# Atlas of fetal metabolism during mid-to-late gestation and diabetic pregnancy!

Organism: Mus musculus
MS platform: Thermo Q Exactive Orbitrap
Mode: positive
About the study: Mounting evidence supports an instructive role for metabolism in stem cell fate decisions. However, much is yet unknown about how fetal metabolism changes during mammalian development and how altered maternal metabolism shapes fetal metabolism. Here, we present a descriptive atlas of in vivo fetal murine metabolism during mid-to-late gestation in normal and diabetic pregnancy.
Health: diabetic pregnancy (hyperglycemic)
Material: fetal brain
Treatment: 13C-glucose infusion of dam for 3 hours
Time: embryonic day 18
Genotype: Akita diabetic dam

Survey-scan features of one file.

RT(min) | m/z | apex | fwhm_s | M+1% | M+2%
16.23 | 280.9110 | 8.1e3 | 31 | - | -
16.23 | 161.9986 | 7.8e3 | 77 | - | -
16.23 | 244.9021 | 7.3e3 | 42 | - | -
16.23 | 204.9224 | 6.5e3 | 38 | - | -
16.23 | 524.8562 | 6.4e3 | 42 | - | -
16.29 | 226.9361 | 1.0e5 | 38 | 12 | 13
16.29 | 202.9215 | 9.3e4 | 49 | - | -
16.29 | 140.9713 | 4.8e4 | 66 | - | -
16.29 | 212.0634 | 3.6e4 | 35 | - | -
16.29 | 228.9506 | 1.9e4 | 62 | - | -
16.29 | 186.9118 | 1.8e4 | 45 | - | -
16.29 | 296.0508 | 1.5e4 | 56 | - | -
16.29 | 184.9611 | 1.5e4 | 59 | - | -
16.29 | 340.0405 | 1.1e4 | 52 | - | -
16.29 | 328.9094 | 1.0e4 | 31 | - | -
16.29 | 284.9195 | 7.6e3 | 31 | - | -
16.29 | 490.8691 | 7.5e3 | 32 | - | -
16.29 | 424.0227 | 6.2e3 | 17 | - | -
16.29 | 117.0912 | 4.8e3 | 45 | - | -
16.29 | 225.9667 | 4.6e3 | 17 | - | -
16.35 | 292.9076 | 6.9e4 | 24 | 12 | 14
16.35 | 268.8928 | 5.5e4 | 38 | - | -
16.35 | 206.9432 | 3.5e4 | 34 | - | -
16.35 | 180.9638 | 2.5e4 | 34 | - | -
16.35 | 250.9326 | 2.3e4 | 34 | - | -
16.35 | 374.8564 | 2.2e4 | 27 | - | -
16.35 | 226.9040 | 1.9e4 | 24 | - | -
16.35 | 362.0223 | 1.1e4 | 38 | - | -
16.35 | 402.0150 | 8.2e3 | 28 | - | -
16.35 | 168.0436 | 7.3e3 | 200 | - | -
16.35 | 352.8749 | 7.1e3 | 14 | - | -
16.35 | 298.9213 | 7.0e3 | 62 | - | -
16.35 | 162.0452 | 4.8e3 | 24 | - | -
16.40 | 358.8793 | 4.9e4 | 21 | 16 | 14
16.40 | 484.8945 | 4.5e4 | 24 | - | -
16.40 | 398.8718 | 3.6e4 | 21 | - | -
16.40 | 464.8435 | 3.6e4 | 21 | - | -
16.40 | 308.8853 | 3.2e4 | 24 | - | -
16.40 | 212.1257 | 2.9e4 | 21 | - | -
16.40 | 312.9065 | 2.5e4 | 24 | - | -
16.40 | 530.8134 | 2.3e4 | 21 | - | -
16.40 | 378.8786 | 1.9e4 | 21 | - | -
16.40 | 356.8966 | 1.8e4 | 21 | - | -
16.40 | 414.8489 | 1.5e4 | 21 | - | -
16.40 | 570.8094 | 1.3e4 | 21 | - | -
16.40 | 546.7912 | 1.1e4 | 17 | - | -
16.40 | 266.8965 | 1.0e4 | 17 | - | -
16.40 | 480.8189 | 9.4e3 | 27 | - | -
16.40 | 440.8780 | 8.8e3 | 17 | - | -
16.40 | 215.1633 | 6.4e3 | 242 | - | -
16.40 | 234.1802 | 4.5e3 | 24 | - | -
16.46 | 444.8502 | 1.2e4 | 21 | - | -
16.46 | 286.9278 | 1.0e4 | 21 | - | -
16.46 | 168.9698 | 9.8e3 | 27 | - | -
16.46 | 202.1438 | 5.1e3 | 201 | - | -
16.52 | 548.8640 | 1.0e5 | 24 | 9 | -
16.52 | 424.8635 | 7.4e4 | 24 | - | -
16.52 | 464.8818 | 7.1e4 | 24 | - | -
16.52 | 446.8453 | 6.6e4 | 24 | - | -
16.52 | 442.8999 | 3.9e4 | 24 | - | -
16.52 | 663.8462 | 3.5e4 | 17 | - | -
16.52 | 727.8189 | 3.1e4 | 17 | - | -
16.52 | 643.8370 | 2.5e4 | 17 | - | -
16.52 | 769.8103 | 2.4e4 | 17 | - | -
16.52 | 601.8458 | 2.3e4 | 17 | - | -
16.52 | 789.8194 | 2.1e4 | 17 | - | -
16.52 | 696.8179 | 1.5e4 | 13 | - | -
16.52 | 257.1490 | 1.3e4 | 93 | - | -
16.52 | 405.1988 | 9.9e3 | 151 | - | -
16.52 | 612.8359 | 9.6e3 | 13 | - | -
16.52 | 462.1451 | 5.1e3 | 88 | - | -
16.57 | 380.8995 | 1.9e5 | 27 | 5 | -
16.57 | 526.8822 | 1.6e5 | 24 | 7 | 4
16.57 | 340.8812 | 1.5e5 | 24 | - | -
16.57 | 632.8461 | 1.2e5 | 24 | 9 | -
16.57 | 402.8816 | 1.1e5 | 24 | 5 | -
16.57 | 716.8281 | 1.1e5 | 20 | 10 | -
16.57 | 358.9176 | 1.0e5 | 31 | - | -
16.57 | 486.8638 | 9.1e4 | 24 | - | -
16.57 | 800.8105 | 8.9e4 | 20 | 12 | -
16.57 | 380.8738 | 7.3e4 | 24 | - | -
16.57 | 570.8458 | 7.1e4 | 24 | - | -
16.57 | 654.8282 | 6.5e4 | 20 | - | -
16.57 | 610.8642 | 6.5e4 | 24 | - | -
16.57 | 694.8462 | 5.8e4 | 24 | - | -
16.57 | 884.7928 | 5.7e4 | 17 | 19 | -
16.57 | 252.9278 | 5.3e4 | 27 | - | -
16.57 | 674.8370 | 4.2e4 | 17 | - | -
16.57 | 676.8098 | 4.2e4 | 20 | - | -
16.57 | 758.8192 | 4.1e4 | 17 | - | -
16.57 | 778.8286 | 3.9e4 | 24 | - | -
16.57 | 705.8372 | 3.4e4 | 17 | - | -
16.57 | 968.7757 | 3.4e4 | 17 | - | -
16.57 | 621.8552 | 3.3e4 | 17 | - | -
16.57 | 738.8100 | 3.3e4 | 17 | - | -
16.57 | 842.8017 | 3.3e4 | 17 | - | -
16.57 | 592.8273 | 3.2e4 | 24 | - | -
16.57 | 142.0054 | 3.0e4 | 69 | - | -
16.57 | 590.8549 | 2.9e4 | 17 | - | -
16.57 | 747.8282 | 2.9e4 | 17 | - | -
16.57 | 508.8459 | 2.9e4 | 24 | - | -
16.57 | 926.7840 | 2.8e4 | 17 | - | -
16.57 | 822.7923 | 2.7e4 | 20 | - | -
16.57 | 685.8283 | 2.5e4 | 17 | - | -
16.57 | 208.9383 | 2.5e4 | 31 | - | -
16.57 | 698.7927 | 2.5e4 | 24 | - | -
16.57 | 552.8097 | 2.3e4 | 24 | - | -
16.57 | 486.8377 | 2.3e4 | 24 | - | -
16.57 | 906.7750 | 2.2e4 | 17 | - | -
16.57 | 614.8109 | 2.1e4 | 20 | - | -
16.57 | 853.7916 | 2.1e4 | 17 | - | -
16.57 | 831.8110 | 2.1e4 | 14 | - | -
16.57 | 579.8641 | 2.1e4 | 17 | - | -
16.57 | 811.8016 | 2.0e4 | 17 | - | -
16.57 | 559.8551 | 1.7e4 | 17 | - | -
16.57 | 862.8115 | 1.6e4 | 20 | - | -
16.57 | 530.8301 | 1.5e4 | 17 | - | -
16.57 | 946.7946 | 1.4e4 | 20 | - | -
16.57 | 760.7915 | 1.4e4 | 17 | - | -
16.57 | 358.8920 | 1.4e4 | 17 | - | -
16.57 | 128.9687 | 1.3e4 | 27 | - | -
16.57 | 782.7746 | 1.2e4 | 17 | - | -
16.57 | 720.7739 | 8.1e3 | 17 | - | -
16.57 | 804.7553 | 6.1e3 | 14 | - | -
16.63 | 274.9355 | 1.6e5 | 27 | - | -
16.63 | 212.9354 | 5.6e4 | 27 | - | -
16.63 | 105.0426 | 2.7e4 | 24 | - | -
16.63 | 128.9916 | 2.4e4 | 24 | - | -
16.63 | 766.8055 | 2.2e4 | 17 | - | -
16.63 | 128.9146 | 2.2e4 | 24 | - | -
16.63 | 724.8149 | 2.1e4 | 17 | - | -
16.63 | 808.7968 | 2.0e4 | 17 | - | -
16.63 | 640.8326 | 2.0e4 | 17 | - | -
16.63 | 682.8236 | 1.9e4 | 17 | - | -
16.63 | 713.8240 | 1.8e4 | 17 | - | -
16.63 | 671.8323 | 1.7e4 | 17 | - | -
16.63 | 850.7878 | 1.7e4 | 17 | - | -
16.63 | 693.8138 | 1.5e4 | 17 | - | -
16.63 | 735.8050 | 1.5e4 | 17 | - | -
16.63 | 216.0662 | 1.5e4 | 48 | - | -
16.63 | 819.7874 | 1.4e4 | 14 | - | -
16.63 | 629.8420 | 1.4e4 | 17 | - | -
16.63 | 128.9485 | 1.4e4 | 21 | - | -
16.63 | 598.8417 | 1.3e4 | 17 | - | -
16.63 | 777.7965 | 1.2e4 | 14 | - | -
16.63 | 861.7787 | 1.1e4 | 14 | - | -
16.63 | 651.8230 | 1.1e4 | 17 | - | -
16.63 | 755.8141 | 1.1e4 | 17 | - | -
16.63 | 903.7702 | 1.1e4 | 14 | - | -
16.63 | 609.8318 | 9.9e3 | 14 | - | -
16.63 | 945.7612 | 9.8e3 | 14 | - | -
16.63 | 165.0119 | 8.1e3 | 21 | - | -
16.69 | 106.9718 | 2.0e5 | 21 | - | -
16.69 | 732.8018 | 3.7e4 | 14 | - | -
16.69 | 648.8201 | 3.7e4 | 14 | - | -
16.69 | 816.7843 | 3.2e4 | 14 | - | -
16.69 | 900.7666 | 2.3e4 | 14 | - | -
16.69 | 670.8016 | 2.2e4 | 14 | - | -
16.69 | 710.8194 | 1.9e4 | 14 | - | -
16.69 | 147.9979 | 1.7e4 | 21 | - | -
16.69 | 794.8018 | 1.2e4 | 14 | - | -
16.69 | 168.9222 | 9.7e3 | 27 | - | -
16.69 | 143.9846 | 7.7e3 | 17 | - | -
16.74 | 312.8913 | 1.2e5 | 17 | - | -
16.74 | 334.8731 | 9.4e4 | 14 | - | -
16.74 | 290.8835 | 8.9e4 | 17 | - | -
16.74 | 542.8559 | 6.0e4 | 17 | - | -
16.74 | 396.8735 | 5.8e4 | 20 | - | -
16.74 | 356.8549 | 4.3e4 | 17 | - | -
16.74 | 564.8379 | 3.9e4 | 17 | - | -
16.74 | 136.0215 | 3.8e4 | 178 | - | -
16.74 | 418.8555 | 3.1e4 | 17 | - | -
16.74 | 396.8475 | 2.8e4 | 17 | - | -
16.74 | 502.8377 | 2.8e4 | 17 | - | -
16.74 | 480.8559 | 2.7e4 | 17 | - | -
16.74 | 626.8380 | 2.4e4 | 14 | - | -
16.74 | 462.8190 | 2.3e4 | 14 | - | -
16.74 | 440.8380 | 2.1e4 | 14 | - | -
16.74 | 128.9932 | 1.9e4 | 11 | - | -
16.74 | 586.8198 | 1.9e4 | 14 | - | -
16.74 | 458.8736 | 1.7e4 | 14 | - | -
16.74 | 84.9117 | 1.7e4 | 27 | - | -
16.74 | 224.9120 | 1.6e4 | 14 | - | -
16.74 | 656.8050 | 8.7e3 | 17 | - | -
16.80 | 250.8912 | 2.1e5 | 17 | - | -
16.80 | 290.9094 | 5.5e4 | 17 | - | -
16.80 | 228.9094 | 5.3e4 | 21 | - | -
16.80 | 558.8299 | 4.6e4 | 14 | - | -
16.80 | 186.9178 | 3.8e4 | 17 | - | -
16.80 | 374.8915 | 3.6e4 | 17 | - | -
16.80 | 372.8289 | 3.2e4 | 14 | - | -
16.80 | 664.7937 | 3.2e4 | 10 | - | -
16.80 | 144.8811 | 2.6e4 | 17 | - | -
16.80 | 268.9016 | 2.6e4 | 17 | - | -
16.80 | 144.9085 | 2.5e4 | 27 | - | -
16.80 | 144.9745 | 2.4e4 | 17 | - | -
16.86 | 266.8651 | 2.0e5 | 17 | - | -
16.86 | 328.8652 | 1.0e5 | 17 | - | -
16.86 | 306.8574 | 6.5e4 | 17 | - | -
16.86 | 350.8471 | 6.4e4 | 17 | - | -
16.86 | 574.8038 | 4.9e4 | 14 | - | -
16.86 | 412.8474 | 4.1e4 | 17 | - | -
16.86 | 612.7594 | 3.5e4 | 14 | - | -
16.86 | 390.8655 | 2.6e4 | 14 | - | -
16.86 | 268.8631 | 2.5e4 | 17 | - | -
16.86 | 272.0323 | 2.2e4 | 34 | - | -
16.86 | 284.8755 | 1.3e4 | 14 | - | -
16.86 | 202.9174 | 1.2e4 | 14 | - | -
16.86 | 222.9168 | 1.2e4 | 14 | - | -
16.86 | 78.9376 | 8.6e3 | 27 | - | -
16.91 | 122.9455 | 1.9e5 | 31 | - | -
16.91 | 344.8391 | 1.1e5 | 24 | - | -
16.91 | 306.8833 | 8.1e4 | 20 | - | -
16.91 | 202.8917 | 7.8e4 | 27 | - | -
16.91 | 244.8833 | 7.0e4 | 20 | - | -
16.91 | 80.9543 | 5.5e4 | 34 | - | -
16.91 | 590.7779 | 5.2e4 | 17 | - | -
16.91 | 322.8314 | 5.1e4 | 17 | - | -
16.91 | 366.8211 | 5.1e4 | 14 | - | -
16.91 | 428.8215 | 5.0e4 | 14 | - | -
16.91 | 628.7337 | 3.7e4 | 13 | - | -
16.91 | 406.8395 | 3.7e4 | 27 | - | -
16.91 | 490.8215 | 2.2e4 | 14 | - | -
16.91 | 690.7331 | 2.1e4 | 17 | - | -
16.91 | 528.7775 | 2.1e4 | 13 | - | -
16.91 | 404.7771 | 1.6e4 | 17 | - | -
16.91 | 592.7758 | 1.6e4 | 13 | - | -
16.91 | 630.7316 | 1.5e4 | 17 | - | -
16.91 | 790.6896 | 1.2e4 | 38 | - | -
16.91 | 246.8814 | 1.1e4 | 14 | - | -
16.91 | 324.8294 | 1.0e4 | 14 | - | -
16.91 | 228.0063 | 1.0e4 | 48 | - | -
16.97 | 282.8389 | 2.2e5 | 27 | - | -
16.97 | 444.7951 | 6.5e4 | 34 | - | -
16.97 | 606.7515 | 6.4e4 | 45 | - | -
16.97 | 382.7949 | 5.4e4 | 45 | - | -
16.97 | 284.8371 | 4.5e4 | 27 | - | -
16.97 | 338.8052 | 4.0e4 | 41 | - | -
16.97 | 506.7955 | 3.6e4 | 34 | - | -
16.97 | 728.6891 | 2.9e4 | 17 | - | -
16.97 | 94.9191 | 2.7e4 | 17 | - | -
16.97 | 544.7514 | 2.5e4 | 48 | - | -
16.97 | 346.8369 | 2.3e4 | 20 | - | -
16.97 | 222.9015 | 2.1e4 | 24 | - | -
16.97 | 446.7929 | 2.1e4 | 24 | - | -
16.97 | 164.8974 | 2.0e4 | 27 | - | -
16.97 | 176.8655 | 1.9e4 | 21 | - | -
16.97 | 421.1724 | 1.9e4 | 51 | - | -
16.97 | 124.9437 | 1.4e4 | 34 | - | -
16.97 | 766.6439 | 1.3e4 | 45 | - | -
16.97 | 582.7070 | 1.3e4 | 48 | - | -
16.97 | 482.7516 | 1.2e4 | 45 | - | -
16.97 | 384.7928 | 1.2e4 | 45 | - | -
16.97 | 675.7068 | 1.1e4 | 35 | - | -
16.97 | 508.7938 | 1.1e4 | 34 | - | -
16.97 | 78.9487 | 9.8e3 | 27 | - | -
16.97 | 866.5988 | 9.2e3 | 42 | - | -
16.97 | 340.8035 | 9.2e3 | 38 | - | -
16.97 | 930.5982 | 6.9e3 | 38 | - | -
17.03 | 322.8573 | 1.7e5 | 24 | - | -
17.03 | 360.8130 | 1.7e5 | 27 | - | -
17.03 | 218.8655 | 1.1e5 | 27 | - | -
17.03 | 460.7691 | 8.2e4 | 45 | - | -
17.03 | 300.8108 | 7.2e4 | 27 | - | -
17.03 | 422.8133 | 6.8e4 | 24 | - | -
17.03 | 277.0943 | 6.1e4 | 69 | 13 | 12
17.03 | 262.8552 | 5.6e4 | 27 | - | -
17.03 | 176.9368 | 5.5e4 | 21 | - | -
17.03 | 362.8108 | 5.4e4 | 24 | - | -
17.03 | 94.9550 | 4.3e4 | 17 | - | -
17.03 | 160.9548 | 4.3e4 | 27 | - | -
17.03 | 644.7074 | 3.9e4 | 45 | 29 | 43
17.03 | 324.8551 | 3.8e4 | 24 | - | -
17.03 | 160.9241 | 3.2e4 | 27 | - | -
17.03 | 462.7670 | 3.1e4 | 48 | - | -
17.03 | 240.8732 | 2.9e4 | 24 | - | -
17.03 | 160.8484 | 2.8e4 | 21 | - | -
17.03 | 706.7067 | 2.5e4 | 38 | - | -
17.03 | 608.7496 | 2.3e4 | 48 | - | -
17.03 | 424.8110 | 2.0e4 | 21 | - | -
17.03 | 746.6618 | 1.9e4 | 42 | - | -
17.03 | 928.6017 | 1.7e4 | 31 | - | -
17.03 | 806.6628 | 1.6e4 | 38 | - | -
17.03 | 98.9262 | 1.6e4 | 24 | - | -
17.03 | 682.6621 | 1.6e4 | 31 | - | -
17.03 | 400.7673 | 1.5e4 | 45 | - | -
17.03 | 882.5736 | 1.4e4 | 20 | - | -
17.03 | 683.6938 | 1.3e4 | 28 | 69 | -
17.03 | 250.1550 | 1.3e4 | 59 | - | -
17.03 | 694.6833 | 1.3e4 | 28 | - | -
17.03 | 498.7250 | 1.2e4 | 24 | - | -
17.03 | 692.6807 | 1.2e4 | 41 | - | -
17.03 | 653.6932 | 1.1e4 | 24 | - | -
17.03 | 708.7056 | 1.1e4 | 31 | - | -
17.03 | 783.6501 | 1.0e4 | 24 | - | -
17.03 | 342.8275 | 8.7e3 | 14 | - | -
17.03 | 610.7030 | 8.4e3 | 38 | - | -
17.03 | 602.7153 | 8.1e3 | 31 | - | -
17.03 | 332.1612 | 7.7e3 | 52 | - | -
17.03 | 139.9778 | 7.5e3 | 87 | - | -
17.03 | 250.0370 | 7.5e3 | 52 | - | -
17.08 | 232.8413 | 2.2e5 | 21 | - | -
17.08 | 376.7869 | 1.6e5 | 24 | - | -
17.08 | 238.8752 | 1.6e5 | 21 | - | -
17.08 | 314.7866 | 1.4e5 | 21 | - | -
17.08 | 278.8291 | 1.1e5 | 21 | - | -
17.08 | 140.9173 | 1.1e5 | 24 | - | -
17.08 | 288.0062 | 1.0e5 | 52 | 9 | 15
17.08 | 243.9801 | 9.4e4 | 41 | - | -
17.08 | 438.7872 | 9.2e4 | 24 | - | -
17.08 | 622.7254 | 7.8e4 | 31 | - | -
17.08 | 180.8712 | 7.4e4 | 21 | - | -
17.08 | 340.8290 | 7.4e4 | 21 | - | -
17.08 | 79.9902 | 7.2e4 | 24 | - | -
17.08 | 476.7431 | 6.3e4 | 24 | - | -
17.08 | 522.7696 | 6.2e4 | 27 | - | -
17.08 | 234.8394 | 5.9e4 | 21 | - | -
17.08 | 638.6991 | 5.8e4 | 20 | - | -
17.08 | 538.7434 | 5.8e4 | 24 | - | -
17.08 | 198.9225 | 5.7e4 | 55 | - | -
17.08 | 378.7848 | 5.7e4 | 21 | - | -
17.08 | 316.7847 | 5.2e4 | 21 | - | -
17.08 | 398.7691 | 5.0e4 | 31 | - | -
17.08 | 660.6810 | 4.9e4 | 31 | 23 | 53
17.08 | 137.9801 | 4.2e4 | 90 | - | -
17.08 | 624.7236 | 3.5e4 | 27 | - | -
17.08 | 744.6630 | 3.4e4 | 42 | - | -
17.08 | 560.7251 | 3.4e4 | 31 | - | -
17.08 | 354.7791 | 3.3e4 | 27 | - | -
17.08 | 440.7852 | 3.0e4 | 20 | - | -
17.08 | 760.6371 | 3.0e4 | 27 | 29 | 60
17.08 | 160.8803 | 2.8e4 | 24 | - | -
17.08 | 414.7433 | 2.8e4 | 20 | - | -
17.08 | 478.7411 | 2.7e4 | 20 | - | -
17.08 | 640.6976 | 2.7e4 | 24 | 55 | 55
17.08 | 722.6807 | 2.6e4 | 27 | - | -
17.08 | 676.6549 | 2.3e4 | 20 | - | -
17.08 | 540.7414 | 2.2e4 | 20 | - | -
17.08 | 160.9084 | 2.1e4 | 24 | - | -
17.08 | 153.9576 | 2.1e4 | 94 | - | -
17.08 | 524.7675 | 2.1e4 | 45 | - | -
17.08 | 844.6197 | 2.0e4 | 38 | 37 | 84
17.08 | 370.7529 | 1.9e4 | 20 | - | -
17.08 | 576.6988 | 1.8e4 | 20 | - | -
17.08 | 860.5938 | 1.6e4 | 24 | - | -
17.08 | 822.6373 | 1.6e4 | 28 | - | -
17.08 | 824.6367 | 1.5e4 | 24 | - | -
17.08 | 862.5922 | 1.5e4 | 24 | - | -
17.08 | 724.6799 | 1.4e4 | 24 | - | -
17.08 | 157.9794 | 1.4e4 | 76 | - | -
17.08 | 562.7231 | 1.4e4 | 45 | - | -
17.08 | 740.6533 | 1.3e4 | 17 | - | -
17.08 | 280.8272 | 1.2e4 | 17 | - | -
17.08 | 598.6804 | 1.2e4 | 20 | - | -
17.08 | 245.9785 | 1.2e4 | 52 | - | -
17.08 | 260.8984 | 1.2e4 | 20 | - | -
17.08 | 838.6100 | 1.2e4 | 17 | - | -
17.08 | 742.6571 | 1.1e4 | 31 | - | -
17.08 | 782.6177 | 1.1e4 | 48 | - | -
17.08 | 356.7771 | 1.1e4 | 34 | - | -
17.08 | 776.6098 | 1.1e4 | 17 | - | -
17.08 | 741.6582 | 1.0e4 | 20 | - | -
17.08 | 546.7492 | 1.0e4 | 38 | - | -
17.08 | 436.7242 | 9.8e3 | 24 | - | -
17.08 | 178.8466 | 9.7e3 | 17 | - | -
17.08 | 798.5923 | 9.5e3 | 48 | - | -
17.08 | 695.6842 | 9.4e3 | 28 | - | -
17.08 | 351.0985 | 9.3e3 | 21 | - | -
17.08 | 81.9883 | 9.2e3 | 17 | - | -
17.08 | 350.0062 | 8.4e3 | 55 | - | -
17.08 | 198.8984 | 8.3e3 | 59 | - | -
17.08 | 302.8089 | 8.3e3 | 20 | - | -
17.08 | 698.6361 | 8.1e3 | 48 | - | -
17.08 | 702.6710 | 7.8e3 | 24 | - | -
17.08 | 795.6397 | 7.6e3 | 24 | - | -
17.08 | 664.6786 | 7.6e3 | 31 | - | -
17.08 | 826.6375 | 6.9e3 | 17 | - | -
17.08 | 800.5892 | 6.5e3 | 14 | - | -
17.08 | 786.6521 | 6.5e3 | 20 | - | -
17.14 | 176.8502 | 4.7e4 | 21 | - | -
17.14 | 232.0400 | 4.1e4 | 59 | - | -
17.14 | 94.9200 | 3.3e4 | 24 | - | -
17.14 | 172.9192 | 2.8e4 | 69 | - | -
17.14 | 738.6533 | 2.2e4 | 20 | - | -
17.14 | 176.8836 | 2.1e4 | 28 | - | -
17.14 | 89.0690 | 1.5e4 | 24 | - | -
17.14 | 416.7409 | 1.3e4 | 20 | - | -
17.14 | 678.6528 | 1.3e4 | 20 | - | -
17.14 | 176.9068 | 1.2e4 | 14 | - | -
17.14 | 842.6135 | 1.2e4 | 17 | - | -
17.14 | 734.6707 | 1.2e4 | 24 | - | -
17.14 | 578.6973 | 1.1e4 | 14 | - | -
17.14 | 250.0085 | 1.1e4 | 48 | - | -
17.14 | 112.9314 | 1.0e4 | 80 | - | -
17.14 | 94.9424 | 9.8e3 | 14 | - | -
17.14 | 733.6707 | 9.7e3 | 31 | - | -
17.14 | 784.6493 | 9.5e3 | 20 | - | -
17.14 | 143.9265 | 9.4e3 | 17 | - | -
17.14 | 240.8859 | 9.2e3 | 59 | - | -
17.14 | 691.6803 | 9.0e3 | 41 | - | -
